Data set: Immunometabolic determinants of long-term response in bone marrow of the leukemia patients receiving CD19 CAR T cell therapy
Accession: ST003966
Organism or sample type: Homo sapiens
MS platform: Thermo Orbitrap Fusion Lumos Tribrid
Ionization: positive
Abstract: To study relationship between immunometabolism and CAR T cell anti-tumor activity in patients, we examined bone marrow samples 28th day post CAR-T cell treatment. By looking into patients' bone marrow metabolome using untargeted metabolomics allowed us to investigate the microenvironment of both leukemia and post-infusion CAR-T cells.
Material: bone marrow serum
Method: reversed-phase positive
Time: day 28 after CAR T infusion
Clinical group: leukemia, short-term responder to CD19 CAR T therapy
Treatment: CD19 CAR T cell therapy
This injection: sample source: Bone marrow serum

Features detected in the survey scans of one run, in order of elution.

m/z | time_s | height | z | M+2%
756.2579 | 447 | 3.9e6 | 3 | -
934.6692 | 447 | 3.7e6 | - | -
1058.9586 | 447 | 3.6e6 | - | -
1058.3585 | 447 | 3.5e6 | 3 | -
1134.0273 | 447 | 3.3e6 | - | -
835.1818 | 447 | 2.9e6 | - | -
1221.4134 | 447 | 2.8e6 | - | -
1134.3847 | 447 | 2.8e6 | - | -
1134.4550 | 447 | 2.6e6 | - | -
933.9017 | 447 | 2.5e6 | - | -
793.9204 | 447 | 2.5e6 | - | -
1221.1027 | 447 | 2.4e6 | - | -
884.5778 | 447 | 2.3e6 | - | -
1221.1827 | 447 | 2.2e6 | - | -
881.4658 | 447 | 1.7e6 | - | -
993.0846 | 447 | 1.4e6 | - | -
882.7452 | 447 | 1.4e6 | - | -
882.1327 | 448 | 5.8e6 | 2 | -
722.2008 | 448 | 5.8e6 | - | -
1134.1696 | 448 | 5.5e6 | - | -
1134.2398 | 448 | 5.4e6 | - | -
1134.0970 | 448 | 5.2e6 | - | -
835.7598 | 448 | 4.3e6 | - | -
756.7347 | 448 | 3.7e6 | - | -
1221.5656 | 448 | 3.5e6 | - | -
1221.3357 | 448 | 2.6e6 | - | -
992.2106 | 448 | 2.4e6 | - | -
995.1503 | 448 | 2.3e6 | - | -
1221.7206 | 448 | 2.0e6 | - | -
882.0235 | 448 | 1.8e6 | - | -
833.7587 | 448 | 1.8e6 | - | -
756.7827 | 448 | 1.7e6 | - | -
1134.5280 | 448 | 1.4e6 | - | -
838.2849 | 448 | 1.4e6 | - | -
837.9693 | 448 | 1.3e6 | - | -
1058.8258 | 449 | 5.8e6 | - | -
756.3065 | 449 | 4.7e6 | 3 | -
794.5214 | 449 | 4.0e6 | - | -
722.0649 | 449 | 3.9e6 | - | -
936.6119 | 449 | 3.2e6 | - | -
722.0218 | 449 | 2.6e6 | - | -
835.7056 | 449 | 2.2e6 | - | -
936.7303 | 449 | 2.0e6 | - | -
488.3432 | 449 | 2.0e6 | - | -
884.5239 | 449 | 1.9e6 | - | -
796.4208 | 449 | 1.8e6 | - | -
936.6730 | 449 | 1.7e6 | - | -
835.1233 | 449 | 1.7e6 | - | -
796.2724 | 449 | 1.3e6 | - | -
1221.4887 | 449 | 1.8e6 | - | -
838.1809 | 449 | 1.8e6 | - | -
794.5720 | 450 | 2.9e6 | - | -
532.3694 | 450 | 2.4e6 | - | -
793.9703 | 450 | 2.4e6 | - | -
838.0764 | 450 | 1.9e6 | - | -
935.4332 | 450 | 1.3e6 | - | -
439.1885 | 450 | 3.7e6 | - | -
722.2478 | 450 | 1.9e6 | - | -
1053.4013 | 450 | 1.7e6 | - | -
126.1364 | 450 | 9.9e5 | - | -
805.0600 | 451 | 4.2e6 | - | -
919.7807 | 451 | 3.5e6 | - | -
738.2888 | 451 | 2.5e6 | - | -
715.6091 | 451 | 1.9e6 | - | -
995.0854 | 451 | 1.5e6 | - | -
948.6542 | 451 | 5.9e6 | - | -
804.9346 | 451 | 5.1e6 | - | -
804.8094 | 451 | 5.1e6 | 2 | -
919.9251 | 451 | 4.0e6 | - | -
919.6378 | 451 | 4.0e6 | - | -
737.2861 | 451 | 2.9e6 | - | -
829.3213 | 451 | 2.8e6 | - | -
920.0672 | 451 | 2.8e6 | - | -
603.6912 | 451 | 2.2e6 | - | -
919.4953 | 451 | 2.2e6 | - | -
715.7208 | 451 | 2.1e6 | - | -
1105.5913 | 451 | 1.7e6 | 3 | -
715.8326 | 451 | 1.6e6 | - | -
920.2111 | 451 | 1.5e6 | - | -
835.0755 | 451 | 1.4e6 | - | -
742.0675 | 451 | 1.1e6 | - | -
830.3238 | 452 | 4.3e6 | - | -
663.7591 | 452 | 3.9e6 | 2 | -
1105.7604 | 452 | 3.2e6 | 3 | -
664.4608 | 452 | 2.2e6 | - | -
834.8245 | 452 | 1.8e6 | - | -
947.6512 | 452 | 1.7e6 | - | -
1169.8166 | 452 | 9.2e5 | - | -
1072.7444 | 452 | 7.8e5 | - | -
603.7821 | 453 | 2.7e6 | - | -
804.6840 | 453 | 2.5e6 | 2 | -
943.1536 | 453 | 2.1e6 | - | -
603.8731 | 453 | 1.7e6 | - | -
742.1786 | 453 | 1.5e6 | - | -
1096.5359 | 453 | 1.3e6 | - | -
1096.2856 | 453 | 1.2e6 | 2 | -
311.1652 | 453 | 7.5e5 | - | -
1346.4994 | 453 | 5.2e6 | 1 | -
1178.0633 | 453 | 4.3e6 | - | -
1346.3552 | 453 | 2.6e6 | 1 | -
1047.2786 | 453 | 2.4e6 | - | -
943.0531 | 453 | 2.1e6 | - | -
1183.9410 | 453 | 2.0e6 | - | -
942.8527 | 453 | 1.9e6 | - | -
1183.8147 | 453 | 1.9e6 | - | -
1096.6604 | 453 | 1.4e6 | - | -
715.9443 | 453 | 1.2e6 | - | -
1214.4496 | 454 | 4.8e6 | - | -
972.1636 | 454 | 4.3e6 | - | -
1387.9426 | 454 | 4.1e6 | 1 | -
1080.6255 | 454 | 4.1e6 | - | -
1079.7348 | 454 | 3.9e6 | - | -
972.2619 | 454 | 3.5e6 | - | -
1220.2003 | 454 | 2.3e6 | - | -
943.2540 | 454 | 2.0e6 | - | -
972.4649 | 454 | 2.0e6 | - | -
576.3957 | 454 | 1.8e6 | - | -
1183.6872 | 454 | 1.6e6 | - | -
1206.4493 | 454 | 1.3e6 | - | -
972.0627 | 454 | 2.8e6 | - | -
1079.6239 | 454 | 2.0e6 | - | -
1206.1954 | 454 | 1.8e6 | - | -
1220.0787 | 454 | 1.8e6 | - | -
1219.9505 | 454 | 1.5e6 | - | -
1219.8277 | 454 | 1.4e6 | - | -
1206.3219 | 454 | 1.2e6 | - | -
934.4355 | 454 | 1.1e6 | - | -
835.9675 | 455 | 1.7e6 | - | -
464.1915 | 455 | 5.0e6 | - | -
620.4216 | 455 | 1.4e6 | - | -
333.1446 | 456 | 3.2e6 | - | -
169.9773 | 457 | 1.1e6 | - | -
414.3064 | 457 | 9.7e5 | - | -
664.4481 | 458 | 1.3e6 | 1 | -
1143.9007 | 459 | 1.3e6 | - | -
1143.7019 | 459 | 1.0e6 | - | -
708.4746 | 459 | 7.7e5 | - | -
1271.0010 | 459 | 7.1e5 | - | -
269.1568 | 460 | 1.1e6 | - | -
458.3327 | 460 | 1.6e6 | - | -
1040.0056 | 461 | 9.4e5 | - | -
1184.2141 | 462 | 9.0e5 | - | -
278.1388 | 462 | 7.5e5 | - | -
1184.0942 | 462 | 1.6e6 | - | -
123.0804 | 462 | 1.0e6 | - | -
502.3590 | 463 | 2.1e6 | 1 | -
1220.6025 | 463 | 1.6e6 | - | -
1220.8525 | 463 | 1.6e6 | - | -
1184.3400 | 463 | 1.2e6 | - | -
546.3852 | 464 | 2.1e6 | 1 | -
430.2955 | 464 | 1.3e6 | - | -
1487.0732 | 466 | 1.8e6 | - | -
1115.6824 | 467 | 5.5e6 | - | -
1114.9305 | 467 | 4.6e6 | 1 | -
1273.9202 | 467 | 3.2e6 | - | -
1115.8078 | 467 | 2.9e6 | - | -
1486.7373 | 467 | 2.5e6 | - | -
590.4113 | 467 | 2.5e6 | 1 | -
1114.8047 | 467 | 2.2e6 | - | -
1486.5703 | 467 | 2.1e6 | - | -
1486.9062 | 467 | 1.6e6 | - | -
271.1725 | 467 | 1.2e6 | - | -
139.9878 | 467 | 9.2e5 | - | -
363.2169 | 468 | 3.7e6 | - | -
318.1914 | 468 | 9.9e5 | - | -
988.2845 | 468 | 2.3e6 | - | -
1270.2177 | 468 | 9.1e5 | - | -
246.2428 | 469 | 4.1e6 | - | -
1111.5674 | 469 | 3.9e6 | - | -
1111.3150 | 469 | 2.6e6 | - | -
1111.6926 | 469 | 2.5e6 | - | -
634.4375 | 469 | 2.2e6 | - | -
988.1726 | 469 | 2.1e6 | - | -
1104.8143 | 470 | 5.4e6 | - | -
1262.2155 | 470 | 4.2e6 | - | -
523.3590 | 470 | 1.5e6 | - | -
1262.0723 | 470 | 5.9e6 | - | -
1261.6429 | 470 | 4.9e6 | - | -
883.5517 | 470 | 4.1e6 | - | -
981.2771 | 470 | 2.5e6 | - | -
400.0775 | 471 | 5.6e6 | - | -
1267.2080 | 471 | 4.5e6 | - | -
984.0542 | 472 | 5.8e6 | 3 | -
1093.6823 | 472 | 4.1e6 | - | -
887.8552 | 472 | 3.3e6 | - | -
1265.4965 | 472 | 3.0e6 | - | -
1107.6885 | 473 | 5.8e6 | - | -
1093.0558 | 473 | 5.6e6 | - | -
965.1596 | 473 | 4.9e6 | 1 | -
1265.0706 | 473 | 4.5e6 | - | -
883.4509 | 473 | 3.8e6 | - | -
1468.7403 | 473 | 3.7e6 | 3 | -
1091.0549 | 473 | 3.5e6 | - | -
1096.6791 | 473 | 3.2e6 | - | -
1448.0682 | 473 | 5.0e6 | - | -
1265.6435 | 473 | 4.5e6 | - | -
1125.3180 | 473 | 4.2e6 | - | -
122.4649 | 473 | 3.8e6 | - | -
1073.2969 | 473 | 3.6e6 | 2 | -
1106.9353 | 474 | 5.6e6 | 2 | -
1469.9112 | 474 | 4.7e6 | - | -
1125.5676 | 474 | 4.5e6 | - | -
1447.8999 | 474 | 3.7e6 | - | -
1091.3067 | 474 | 3.6e6 | - | -
1073.6744 | 474 | 3.5e6 | - | -
1118.3171 | 475 | 3.3e6 | - | -
370.0668 | 475 | 4.9e6 | - | -
1118.5637 | 476 | 1.7e6 | - | -
1083.3124 | 478 | 5.1e6 | - | -
1237.6423 | 478 | 4.9e6 | - | -
1237.7843 | 478 | 4.2e6 | - | -
1237.3546 | 478 | 4.1e6 | - | -
1237.9273 | 478 | 3.8e6 | - | -
962.8352 | 478 | 3.6e6 | - | -
1082.6861 | 478 | 3.6e6 | - | -
1083.4378 | 478 | 3.3e6 | - | -
235.1807 | 478 | 3.3e6 | - | -
962.7232 | 478 | 3.1e6 | - | -
1083.5644 | 478 | 3.0e6 | - | -
962.9450 | 478 | 2.7e6 | - | -
1082.5619 | 478 | 2.4e6 | - | -
1238.0710 | 478 | 2.3e6 | - | -
1219.6361 | 478 | 1.4e6 | - | -
195.1227 | 478 | 1.3e6 | - | -
158.0028 | 478 | 9.7e5 | - | -
472.3483 | 478 | 9.4e5 | - | -
1237.4986 | 478 | 4.8e6 | - | -
1067.0550 | 478 | 3.8e6 | - | -
1067.1799 | 478 | 3.1e6 | - | -
1219.0588 | 478 | 2.7e6 | - | -
1254.0599 | 478 | 2.6e6 | - | -
1066.8045 | 478 | 2.3e6 | 2 | -
1237.2121 | 478 | 2.2e6 | 1 | -
1253.9167 | 478 | 2.2e6 | - | -
1097.1795 | 478 | 1.8e6 | - | -
1254.2044 | 478 | 1.5e6 | - | -
1067.4329 | 478 | 1.4e6 | - | -
1254.3469 | 478 | 1.2e6 | - | -
1219.7777 | 478 | 9.7e5 | - | -
158.9613 | 479 | 5.0e6 | - | -
1066.9299 | 479 | 2.8e6 | - | -
1219.4900 | 479 | 2.2e6 | - | -
1219.3466 | 479 | 2.0e6 | - | -
516.3742 | 479 | 1.3e6 | - | -
1219.2042 | 479 | 3.6e6 | - | -
139.9821 | 479 | 1.2e6 | - | -
1246.6346 | 479 | 1.2e6 | - | -
190.9931 | 480 | 1.9e6 | - | -
123.0804 | 480 | 1.2e6 | - | -
128.9507 | 480 | 1.1e6 | - | -
271.1725 | 480 | 1.1e6 | - | -
139.9879 | 480 | 1.1e6 | - | -
125.9862 | 480 | 8.7e5 | - | -
604.4270 | 481 | 2.6e6 | - | -
299.1393 | 481 | 2.3e6 | - | -
648.4535 | 481 | 2.3e6 | - | -
560.4006 | 481 | 2.2e6 | 1 | -
255.1775 | 481 | 2.1e6 | - | -
113.9636 | 481 | 1.5e6 | - | -
169.9773 | 481 | 1.2e6 | - | -
126.1364 | 481 | 9.4e5 | - | -
1161.0647 | 483 | 4.8e6 | - | -
967.4442 | 483 | 4.3e6 | - | -
1088.3732 | 483 | 5.7e6 | - | -
1243.6402 | 483 | 5.2e6 | - | -
1448.9943 | 483 | 4.5e6 | 3 | -
1337.6113 | 483 | 4.5e6 | - | -
1024.0567 | 483 | 3.6e6 | - | -
1080.4972 | 483 | 3.4e6 | 1 | -
915.6304 | 484 | 5.9e6 | - | -
1087.5600 | 484 | 5.4e6 | - | -
1245.2820 | 484 | 5.4e6 | - | -
1337.9949 | 484 | 5.3e6 | - | -
1023.7067 | 484 | 4.7e6 | - | -
966.8886 | 484 | 4.7e6 | - | -
915.7360 | 484 | 3.9e6 | - | -
1078.8674 | 484 | 3.5e6 | - | -
1084.3085 | 484 | 3.0e6 | - | -
1152.1259 | 484 | 3.0e6 | - | -
1087.6848 | 484 | 2.3e6 | - | -
1162.1975 | 484 | 6.0e6 | - | -
1438.4888 | 484 | 5.9e6 | - | -
1327.7569 | 484 | 5.8e6 | - | -
1233.4919 | 484 | 5.5e6 | - | -
1022.9965 | 484 | 5.5e6 | - | -
1150.7918 | 484 | 4.9e6 | 3 | -
1328.1420 | 484 | 4.8e6 | - | -
1071.2390 | 484 | 4.6e6 | - | -
1242.7826 | 484 | 4.2e6 | - | -
959.1617 | 484 | 4.2e6 | 3 | -
1089.8114 | 484 | 4.1e6 | - | -
1232.8446 | 484 | 4.1e6 | - | -
1449.8263 | 484 | 4.1e6 | - | -
1243.5658 | 484 | 3.9e6 | - | -
1327.9095 | 484 | 3.7e6 | - | -
967.2782 | 484 | 3.6e6 | - | -
915.8942 | 484 | 3.5e6 | - | -
1082.3069 | 484 | 3.4e6 | - | -
1448.9081 | 484 | 3.3e6 | 3 | -
915.5241 | 484 | 3.2e6 | - | -
1089.7479 | 484 | 3.2e6 | - | -
1338.1491 | 484 | 3.2e6 | - | -
1438.9922 | 484 | 3.0e6 | - | -
1020.7616 | 484 | 2.9e6 | - | -
1245.1384 | 484 | 2.5e6 | - | -
1081.5561 | 484 | 2.4e6 | - | -
915.8418 | 484 | 2.4e6 | - | -
1162.0607 | 484 | 2.3e6 | 3 | -
1022.9362 | 484 | 2.2e6 | - | -
1234.7079 | 484 | 1.7e6 | - | -
1153.7955 | 485 | 5.8e6 | - | -
1071.3046 | 485 | 5.6e6 | - | -
1337.8388 | 485 | 5.5e6 | - | -
1327.8344 | 485 | 5.4e6 | - | -
959.2742 | 485 | 5.3e6 | - | -
1142.5234 | 485 | 5.2e6 | - | -
1159.2608 | 485 | 4.4e6 | - | -
1086.8072 | 485 | 4.2e6 | - | -
1079.5604 | 485 | 4.0e6 | - | -
1016.1136 | 485 | 3.8e6 | - | -
1154.1269 | 485 | 3.4e6 | - | -
1144.3901 | 485 | 3.1e6 | - | -
1234.3507 | 485 | 3.0e6 | - | -
1224.0618 | 485 | 2.7e6 | - | -
1236.3536 | 485 | 2.0e6 | - | -
966.6665 | 486 | 5.9e6 | - | -
1089.5569 | 486 | 4.5e6 | - | -
966.2199 | 486 | 3.8e6 | 2 | -
1236.2074 | 486 | 3.7e6 | - | -
1438.2357 | 486 | 3.2e6 | 3 | -
1081.9339 | 486 | 2.2e6 | - | -
959.7215 | 486 | 2.0e6 | - | -
1245.3535 | 486 | 3.0e6 | - | -
1160.6668 | 486 | 2.2e6 | - | -
1088.6252 | 487 | 1.7e6 | - | -
1235.9918 | 487 | 1.7e6 | - | -
195.1380 | 488 | 1.2e6 | - | -
1025.6450 | 488 | 1.2e6 | - | -
1101.9348 | 488 | 8.6e5 | - | -
1024.4114 | 489 | 1.3e6 | - | -
139.0753 | 490 | 4.2e6 | - | -
139.9822 | 490 | 1.1e6 | - | -
1160.3350 | 490 | 9.5e5 | - | -
1160.5980 | 491 | 1.0e6 | - | -
385.3101 | 491 | 1.4e6 | - | -
334.1863 | 491 | 1.1e6 | - | -
1160.1305 | 491 | 8.6e5 | - | -
966.3862 | 491 | 7.0e5 | - | -
128.9507 | 492 | 1.1e6 | - | -
269.1568 | 492 | 8.0e5 | - | -
244.1908 | 492 | 3.6e6 | - | -
1015.5823 | 492 | 1.3e6 | - | -
352.0563 | 493 | 4.1e6 | 1 | -
169.9773 | 493 | 1.2e6 | - | -
966.5520 | 494 | 9.9e5 | - | -
145.0352 | 494 | 9.5e5 | - | -
414.3008 | 495 | 1.8e6 | - | -
315.1342 | 495 | 4.0e6 | - | -
618.4421 | 495 | 1.6e6 | - | -
1438.5690 | 495 | 1.1e6 | - | -
574.4159 | 495 | 1.0e6 | - | -
662.4686 | 496 | 1.8e6 | 1 | -
1023.6490 | 496 | 8.6e5 | - | -
214.2529 | 496 | 1.2e6 | - | -
257.2264 | 498 | 1.7e6 | - | -
706.4944 | 498 | 1.7e6 | 1 | -
966.4413 | 498 | 7.8e5 | - | -
284.9613 | 498 | 1.9e6 | - | -
286.9584 | 498 | 1.8e6 | - | -
750.5204 | 498 | 1.8e6 | 1 | -
214.1801 | 498 | 1.7e6 | - | -
838.5728 | 498 | 9.1e5 | - | -
1142.0926 | 498 | 7.4e5 | 2 | -
448.3058 | 499 | 3.6e6 | - | -
488.2982 | 499 | 1.9e6 | - | -
200.2373 | 499 | 1.7e6 | - | -
794.5469 | 499 | 1.2e6 | 1 | -
494.3429 | 499 | 1.0e6 | 2 | -
428.3035 | 499 | 9.6e5 | - | -
1242.8527 | 499 | 7.0e5 | - | -
414.3006 | 499 | 2.4e6 | - | -
342.2637 | 499 | 1.6e6 | - | -
450.3173 | 499 | 1.2e6 | - | -
1142.4715 | 499 | 8.1e5 | - | -
472.3296 | 500 | 1.2e6 | - | -
538.3689 | 500 | 8.8e5 | 2 | -
230.2481 | 500 | 4.4e6 | - | -
525.3298 | 500 | 1.8e6 | - | -
516.3560 | 500 | 1.0e6 | 2 | -
297.1860 | 501 | 6.9e5 | - | -
181.0861 | 502 | 2.4e6 | - | -
417.3366 | 502 | 8.4e5 | - | -
290.2693 | 503 | 4.0e6 | - | -
1159.3945 | 503 | 1.2e6 | - | -
399.3259 | 503 | 1.1e6 | - | -
308.1358 | 503 | 3.6e6 | - | -
178.2898 | 503 | 1.6e6 | - | -
302.1964 | 503 | 8.4e5 | - | -
381.3152 | 504 | 1.2e6 | - | -
646.4163 | 504 | 1.6e6 | 1 | -
